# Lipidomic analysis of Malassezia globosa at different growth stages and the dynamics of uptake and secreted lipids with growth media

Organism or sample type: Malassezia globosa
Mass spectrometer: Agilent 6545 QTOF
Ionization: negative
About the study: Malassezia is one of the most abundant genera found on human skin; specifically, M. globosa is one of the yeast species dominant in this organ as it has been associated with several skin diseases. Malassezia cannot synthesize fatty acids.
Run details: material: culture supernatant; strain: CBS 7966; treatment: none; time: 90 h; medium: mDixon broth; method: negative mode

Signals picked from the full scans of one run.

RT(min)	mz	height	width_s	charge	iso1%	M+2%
24.26	517.317	1.3e3	4	-	-	-
24.26	488.367	9.6e2	17	-	-	-
24.26	557.369	9.4e2	9	-	-	-
24.27	315.077	1.4e3	8	-	-	-
24.27	428.272	1.8e3	18	-	-	-
24.27	399.294	1.5e3	13	-	-	-
24.27	414.328	1.1e3	8	-	-	-
24.27	473.365	1.0e3	8	-	-	-
24.27	175.874	1.0e3	2	-	-	-
24.28	543.315	9.4e2	7	-	-	-
24.28	414.311	1.5e3	7	-	-	-
24.28	430.305	1.2e3	9	-	-	-
24.28	284.268	1.1e3	6	-	-	-
24.29	415.324	2.0e3	4	-	-	-
24.29	1973.454	1.0e3	5	-	-	-
24.30	413.309	2.4e3	12	-	-	-
24.30	399.312	1.7e3	15	-	-	-
24.30	490.320	1.1e3	5	-	-	-
24.30	431.301	9.7e2	27	-	-	-
24.30	573.310	9.4e2	5	-	-	-
24.31	170.833	1.1e3	9	-	-	-
24.31	175.873	9.3e2	14	-	-	-
24.31	501.306	1.4e3	7	1	42	-
24.31	528.451	1.0e3	11	-	-	-
24.32	769.621	1.9e3	7	1	44	30
24.32	516.323	1.4e3	13	-	-	-
24.32	490.315	9.4e2	3	-	-	-
24.33	462.314	1.4e3	21	-	-	-
24.33	475.313	1.2e3	10	-	-	-
24.33	462.331	1.1e3	9	-	-	-
24.33	500.365	2.4e3	10	-	-	-
24.33	755.626	1.7e3	10	1	73	-
24.33	471.333	1.2e3	4	-	-	-
24.34	487.362	2.4e3	12	-	-	-
24.34	446.320	2.2e3	13	-	-	-
24.34	502.324	1.2e3	11	-	-	-
24.34	529.320	1.0e3	12	-	-	-
24.34	559.313	1.0e3	11	-	-	-
24.34	1053.888	2.0e3	3	1	93	-
24.34	502.364	1.3e3	4	-	-	-
24.35	443.319	1.2e3	13	-	-	-
24.36	257.937	9.6e2	12	-	-	-
24.37	460.333	1.5e3	4	-	-	-
24.38	428.307	1.2e3	3	-	-	-
24.38	1965.438	1.1e3	3	1	75	-
24.38	414.312	1.5e3	3	-	-	-
24.39	294.182	1.1e3	7	-	-	-
24.39	1749.410	9.8e2	12	-	-	-
24.39	472.385	9.4e2	6	-	-	-
24.39	112.007	1.4e3	9	-	-	-
24.40	189.022	1.0e3	6	-	-	-
24.41	607.460	2.0e3	6	-	-	-
24.41	102.005	2.0e3	5	-	-	-
24.41	277.055	1.9e3	4	-	-	-
24.41	317.107	1.7e3	4	-	-	-
24.41	313.218	1.2e3	2	-	-	-
24.41	713.578	1.2e3	20	-	-	-
24.41	403.107	1.0e3	4	-	-	-
24.41	1601.376	9.5e2	19	-	-	-
24.41	1605.371	9.4e2	15	-	-	-
24.41	1177.786	1.5e3	7	-	-	-
24.41	374.111	1.2e3	3	-	-	-
24.41	290.073	1.1e3	4	-	-	-
24.42	275.057	2.3e3	5	-	-	-
24.42	201.056	2.0e3	3	-	-	-
24.42	276.058	1.9e3	4	-	-	-
24.42	289.109	1.7e3	4	-	-	-
24.42	157.013	1.3e3	9	-	-	-
24.42	390.106	1.1e3	4	-	-	-
24.42	714.624	1.0e3	8	-	-	-
24.42	264.055	2.2e3	6	-	-	-
24.42	404.102	1.6e3	4	-	-	-
24.42	304.107	1.5e3	3	-	-	-
24.42	219.064	1.4e3	5	-	-	-
24.42	263.057	1.2e3	4	-	-	-
24.42	246.065	9.4e2	3	-	-	-
24.43	1176.782	2.5e3	6	-	-	-
24.43	274.060	1.8e3	4	-	-	-
24.43	216.054	1.6e3	5	-	-	-
24.43	117.000	1.3e3	3	-	-	-
24.43	405.100	1.2e3	4	-	-	-
24.43	288.112	1.1e3	4	-	-	-
24.43	218.068	1.1e3	3	-	-	-
24.43	299.203	9.7e2	7	-	-	-
24.43	305.104	1.8e3	4	-	-	-
24.43	200.059	1.4e3	12	-	-	-
24.43	375.108	1.3e3	4	-	-	-
24.43	146.991	9.7e2	4	-	-	-
24.43	391.102	9.6e2	4	-	-	-
24.44	114.005	1.8e3	7	-	-	-
24.44	1027.869	1.2e3	17	-	-	-
24.44	431.034	1.0e3	8	-	-	-
24.44	205.014	2.5e3	4	-	-	-
24.44	156.014	1.0e3	6	-	-	-
24.44	557.352	9.7e2	5	-	-	-
24.45	608.464	9.8e2	5	-	-	-
24.45	369.303	9.5e2	6	-	-	-
24.46	415.309	2.3e3	4	-	-	-
24.46	510.319	1.3e3	19	-	-	-
24.47	357.014	9.6e2	10	-	-	-
24.47	1528.355	1.2e3	14	-	-	-
24.47	511.318	9.5e2	9	-	-	-
24.49	189.022	9.6e2	3	-	-	-
24.49	485.317	2.1e3	6	-	-	-
24.49	1751.411	1.9e3	32	-	-	-
24.50	134.894	2.2e3	9	-	-	-
24.50	1531.354	1.1e3	7	-	-	-
24.50	299.027	9.6e2	7	-	-	-
24.51	414.328	1.4e3	8	-	-	-
24.51	503.321	1.2e3	8	-	-	-
24.51	170.833	1.1e3	3	-	-	-
24.51	531.319	1.3e3	6	-	-	-
24.51	1602.374	1.2e3	12	-	-	-
24.51	246.065	1.1e3	6	-	-	-
24.52	755.625	1.8e3	5	1	43	-
24.52	414.310	1.6e3	7	-	-	-
24.52	154.974	9.4e2	2	-	-	-
24.52	444.321	1.9e3	9	-	-	-
24.52	116.928	1.6e3	5	-	-	-
24.52	517.321	1.3e3	7	1	35	-
24.52	1529.354	1.3e3	20	-	-	-
24.52	428.307	1.1e3	7	-	-	-
24.52	430.306	9.7e2	6	-	-	-
24.52	399.294	9.5e2	6	-	-	-
24.52	557.369	9.4e2	4	-	-	-
24.53	415.308	2.0e3	2	-	-	-
24.53	1752.411	1.5e3	37	-	-	-
24.53	530.322	9.8e2	11	-	-	-
24.53	953.664	1.5e3	16	-	-	-
24.53	516.323	1.2e3	7	-	-	-
24.53	1527.356	9.7e2	11	-	-	-
24.54	104.001	1.9e3	2	-	-	-
24.54	218.929	1.3e3	5	-	-	-
24.54	1675.394	1.1e3	19	-	-	-
24.54	167.038	1.2e3	2	-	-	-
24.55	166.042	1.9e3	4	-	-	-
24.55	1753.410	1.6e3	25	1	68	-
24.55	309.175	1.1e3	20	-	-	-
24.55	326.189	9.6e2	8	-	-	-
24.55	1749.413	9.5e2	15	-	-	-
24.56	607.460	1.9e3	11	1	39	-
24.56	312.173	1.1e3	13	-	-	-
24.56	189.021	1.1e3	7	-	-	-
24.56	204.017	1.7e3	9	-	-	-
24.56	374.111	1.0e3	6	-	-	-
24.57	404.102	1.7e3	4	-	-	-
24.57	305.104	1.6e3	3	-	-	-
24.57	216.054	1.9e3	4	-	-	-
24.57	172.064	1.8e3	5	-	-	-
24.57	304.107	1.7e3	3	-	-	-
24.57	161.005	1.1e3	4	-	-	-
24.57	263.058	1.0e3	12	-	-	-
24.58	147.009	1.9e3	6	-	-	-
24.58	685.546	1.1e3	20	-	-	-
24.58	190.004	2.0e3	5	-	-	-
24.59	117.000	2.2e3	3	-	-	-
24.59	203.000	1.5e3	6	-	-	-
24.59	1750.411	1.4e3	36	-	-	-
24.59	288.112	1.1e3	3	-	-	-
24.59	954.665	1.1e3	6	-	-	-
24.59	1177.787	1.1e3	8	-	-	-
24.61	337.206	2.4e3	24	-	-	-
24.61	221.155	9.3e2	10	-	-	-
24.61	149.009	2.5e3	11	-	-	-
24.61	315.077	1.8e3	12	-	-	-
24.61	445.086	1.1e3	4	-	-	-
24.62	160.009	1.0e3	3	-	-	-
24.62	1530.354	1.0e3	33	-	-	-
24.62	731.624	1.0e3	24	-	-	-
24.63	415.322	2.4e3	4	-	-	-
24.63	191.015	2.2e3	8	-	-	-
24.63	500.366	1.2e3	6	-	-	-
24.63	129.054	1.0e3	5	-	-	-
24.63	755.623	9.8e2	5	-	-	-
24.63	165.055	9.4e2	16	-	-	-
24.64	461.311	2.1e3	4	1	29	-
24.64	1679.391	1.3e3	33	1	65	-
24.64	118.996	1.0e3	4	-	-	-
24.64	567.380	1.9e3	8	-	-	-
24.64	701.585	1.1e3	9	-	-	-
24.64	503.321	1.1e3	5	-	-	-
24.65	143.902	2.1e3	3	-	-	-
24.65	487.364	2.1e3	5	1	38	-
24.65	447.316	2.0e3	5	-	-	-
24.65	241.058	1.8e3	17	-	-	-
24.65	414.310	1.3e3	5	-	-	-
24.65	1605.379	1.1e3	7	-	-	-
24.65	139.007	2.5e3	28	-	-	-
24.65	461.329	1.9e3	6	-	-	-
24.65	515.323	1.4e3	4	-	-	-
24.65	502.364	9.7e2	2	-	-	-
24.65	485.316	9.7e2	6	-	-	-
24.66	381.234	1.4e3	9	-	-	-
24.66	495.301	1.1e3	6	-	-	-
24.66	202.020	1.0e3	5	-	-	-
24.67	443.299	1.0e3	3	-	-	-
24.68	264.055	2.6e3	5	-	-	-
24.68	303.055	2.0e3	4	-	-	-
24.68	289.109	1.7e3	5	-	-	-
24.68	317.107	1.6e3	3	-	-	-
24.68	709.648	1.5e3	4	-	-	-
24.68	272.984	1.4e3	2	-	-	-
24.68	156.014	1.2e3	9	-	-	-
24.68	449.295	9.5e2	15	-	-	-
24.68	117.000	1.7e3	4	-	-	-
24.68	216.054	1.5e3	4	-	-	-
24.68	288.112	1.3e3	2	-	-	-
24.68	164.004	1.1e3	2	-	-	-
24.69	113.003	2.0e3	7	-	-	-
24.69	305.103	2.0e3	2	-	-	-
24.69	292.055	1.8e3	4	-	-	-
24.69	299.046	1.5e3	12	-	-	-
24.69	200.059	1.3e3	5	-	-	-
24.69	203.016	1.0e3	19	-	-	-
24.69	114.005	1.8e3	6	-	-	-
24.69	304.107	1.8e3	4	-	-	-
24.69	173.061	1.8e3	4	-	-	-
24.69	157.013	1.4e3	13	-	-	-
24.69	726.647	1.1e3	15	-	-	-
24.70	242.176	1.7e3	21	-	-	-
24.70	175.057	9.9e2	11	-	-	-
24.70	477.237	1.0e3	10	-	-	-
24.72	429.305	1.2e3	3	-	-	-
24.73	461.329	1.7e3	4	-	-	-
24.73	414.311	1.3e3	3	-	-	-
24.74	415.310	1.7e3	4	-	-	-
24.74	447.315	1.6e3	4	-	-	-
24.74	119.052	1.1e3	6	-	-	-
24.74	134.865	1.9e3	8	-	-	-
24.74	162.007	9.9e2	15	-	-	-
24.75	454.292	1.9e3	21	-	-	-
24.75	129.021	1.7e3	5	-	-	-
24.75	551.256	1.1e3	5	-	-	-
24.75	340.204	1.0e3	6	-	-	-
24.75	193.011	9.9e2	3	-	-	-
24.76	281.250	9.4e2	9	-	-	-
24.77	407.189	9.8e2	4	-	-	-
24.77	190.019	1.6e3	11	-	-	-
24.77	304.108	1.6e3	4	-	-	-
24.77	132.996	1.1e3	5	-	-	-
24.77	308.042	9.8e2	12	-	-	-
24.78	307.045	1.0e3	3	-	-	-
24.78	133.010	2.5e3	11	-	-	-
24.78	128.999	2.2e3	5	-	-	-
24.78	271.987	1.2e3	3	-	-	-
24.79	203.000	1.7e3	15	-	-	-
24.79	128.001	1.6e3	9	-	-	-
24.79	163.003	1.2e3	5	-	-	-
24.79	294.182	1.2e3	7	-	-	-
24.80	207.011	1.1e3	16	-	-	-
24.80	255.234	1.0e3	5	-	-	-
24.80	157.012	2.0e3	5	-	-	-
24.80	747.619	1.4e3	22	-	-	-
24.82	417.324	2.4e3	4	-	-	-
24.82	725.644	1.7e3	35	-	-	-
24.82	501.362	1.1e3	3	-	-	-
24.83	132.868	1.5e3	7	-	-	-
24.83	309.174	1.1e3	8	-	-	-
24.85	112.007	2.0e3	3	-	-	-
24.85	305.104	1.6e3	4	-	-	-
24.86	201.056	1.9e3	2	-	-	-
24.88	231.048	1.1e3	2	-	-	-
24.89	488.329	1.0e3	2	-	-	-
24.90	177.001	1.3e3	9	-	-	-
24.90	444.353	1.1e3	4	-	-	-
24.91	219.065	1.1e3	4	-	-	-
24.92	251.055	1.3e3	2	-	-	-
24.92	114.005	1.6e3	3	-	-	-
24.93	206.014	1.0e3	4	-	-	-
24.94	157.014	1.6e3	7	-	-	-
24.94	161.007	1.1e3	2	-	-	-
24.95	274.060	1.4e3	5	-	-	-
24.95	163.003	1.4e3	3	-	-	-
24.95	218.929	1.2e3	2	-	-	-
24.97	132.014	1.8e3	15	-	-	-
25.00	189.022	1.1e3	4	-	-	-
25.00	161.005	1.0e3	3	-	-	-
25.01	175.004	1.4e3	1	-	-	-
25.01	416.321	1.2e3	2	-	-	-
25.02	202.002	1.1e3	11	-	-	-
25.03	1647.984	1.2e3	8	-	-	-
25.04	261.004	1.0e3	3	-	-	-
25.05	289.109	1.4e3	4	-	-	-
25.05	146.012	1.1e3	6	-	-	-
25.06	202.999	1.6e3	9	-	-	-
25.07	276.999	9.6e2	3	-	-	-
25.09	147.064	1.1e3	3	-	-	-
25.10	304.107	1.6e3	3	-	-	-
25.12	292.056	1.8e3	3	-	-	-
25.13	202.020	1.0e3	5	-	-	-
25.14	200.059	1.2e3	12	-	-	-
25.14	955.970	1.7e3	4	-	-	-
25.15	203.017	1.0e3	3	-	-	-
25.15	308.041	1.0e3	4	-	-	-
25.17	172.065	1.8e3	3	-	-	-
25.17	315.078	1.4e3	3	-	-	-
25.18	241.058	1.2e3	3	-	-	-
25.19	161.063	1.3e3	1	-	-	-
25.19	170.832	1.1e3	4	-	-	-
25.20	104.021	2.3e3	18	-	-	-
25.23	241.056	9.6e2	5	-	-	-
25.24	169.833	9.9e2	2	-	-	-
25.25	955.971	2.0e3	28	-	-	-
25.25	206.057	1.6e3	8	-	-	-
25.26	174.007	1.2e3	2	-	-	-
25.26	161.006	1.1e3	12	-	-	-
25.28	173.061	1.9e3	2	-	-	-
25.28	129.021	1.1e3	8	-	-	-
25.29	224.031	9.6e2	2	-	-	-
25.30	275.058	1.9e3	3	-	-	-
25.33	358.983	1.2e3	10	-	-	-
25.34	275.057	1.2e3	14	-	-	-
25.34	129.054	9.8e2	3	-	-	-
25.35	224.029	1.2e3	3	-	-	-
25.36	132.995	9.4e2	8	-	-	-
25.38	284.269	1.3e3	6	-	-	-
25.38	255.233	1.1e3	5	-	-	-
25.38	957.969	9.4e2	3	-	-	-
25.40	205.068	1.1e3	4	-	-	-
25.43	129.976	9.6e2	7	-	-	-
25.43	176.005	1.2e3	2	-	-	-
25.44	147.009	1.4e3	5	-	-	-
25.45	203.001	1.4e3	3	-	-	-
25.46	233.009	9.5e2	9	-	-	-
25.46	289.108	1.2e3	3	-	-	-
25.48	303.055	1.2e3	4	-	-	-
25.48	263.058	1.1e3	4	-	-	-
25.51	217.053	1.2e3	14	-	-	-
25.51	357.986	1.1e3	3	-	-	-
25.53	284.269	1.2e3	3	-	-	-
25.53	102.061	1.1e3	3	-	-	-
25.54	116.928	1.2e3	5	-	-	-
25.54	486.315	9.8e2	4	-	-	-
25.55	114.005	1.2e3	4	-	-	-
25.55	102.957	1.4e3	3	-	-	-
25.60	175.004	1.2e3	3	-	-	-
25.63	314.080	1.3e3	11	-	-	-
25.64	149.010	1.7e3	2	-	-	-
25.64	241.058	1.1e3	10	-	-	-
25.67	255.232	1.2e3	2	-	-	-
25.70	173.061	1.1e3	2	-	-	-
25.71	129.976	1.1e3	7	-	-	-
25.72	241.056	9.5e2	7	-	-	-
25.72	113.006	1.1e3	3	-	-	-
25.74	415.313	1.6e3	16	-	-	-
25.77	146.012	1.1e3	12	-	-	-
25.79	147.009	1.1e3	7	-	-	-
25.79	143.901	1.1e3	2	-	-	-
25.80	217.053	1.1e3	5	-	-	-
25.80	316.948	2.1e3	14	-	-	-
25.80	415.308	1.4e3	5	-	-	-
25.82	157.015	1.1e3	5	-	-	-
25.82	102.061	9.4e2	4	-	-	-
25.85	276.058	1.5e3	4	-	-	-
25.85	113.002	1.3e3	19	-	-	-
25.86	129.002	1.5e3	11	-	-	-
25.86	161.063	1.4e3	2	-	-	-
25.87	114.005	1.5e3	2	-	-	-
25.91	190.004	1.1e3	6	-	-	-
25.92	187.003	1.0e3	5	-	-	-
25.92	1036.993	1.0e3	3	-	-	-
25.93	255.233	9.5e2	7	-	-	-
25.94	415.307	1.4e3	2	-	-	-
25.94	119.051	1.1e3	6	-	-	-
25.94	102.005	9.9e2	4	-	-	-
25.94	166.041	9.7e2	2	-	-	-
25.96	128.999	1.7e3	17	-	-	-
25.99	129.002	1.1e3	3	-	-	-
25.99	415.317	1.4e3	14	-	-	-
25.99	416.322	9.4e2	6	-	-	-
26.01	117.000	1.1e3	4	-	-	-
26.02	284.269	1.1e3	3	-	-	-
26.02	134.894	1.3e3	4	-	-	-
26.03	448.315	9.5e2	4	-	-	-
26.04	217.054	1.3e3	10	-	-	-
26.05	415.311	1.3e3	3	-	-	-
26.05	154.974	1.0e3	4	-	-	-
26.05	315.077	9.8e2	7	-	-	-
26.07	203.000	9.4e2	11	-	-	-
26.09	701.588	9.5e2	2	-	-	-
26.10	128.002	1.7e3	2	-	-	-
26.10	131.052	1.1e3	7	-	-	-
26.11	276.060	1.1e3	5	-	-	-
26.13	415.311	1.6e3	16	-	-	-
26.13	357.987	9.4e2	10	-	-	-
26.14	161.005	1.3e3	3	-	-	-
26.14	337.206	1.2e3	14	-	-	-
26.14	103.002	1.9e3	3	-	-	-
26.14	493.340	9.6e2	4	-	-	-
26.16	104.001	1.8e3	4	-	-	-
26.16	415.320	1.4e3	3	-	-	-
26.18	358.983	1.2e3	5	-	-	-
26.18	176.004	1.0e3	4	-	-	-
26.18	730.626	1.0e3	4	-	-	-
26.20	113.002	1.1e3	17	-	-	-
26.21	177.002	1.5e3	3	-	-	-
26.21	178.998	1.0e3	3	-	-	-
26.21	172.831	9.8e2	2	-	-	-
26.22	115.002	1.9e3	2	-	-	-
26.22	166.041	1.4e3	3	-	-	-
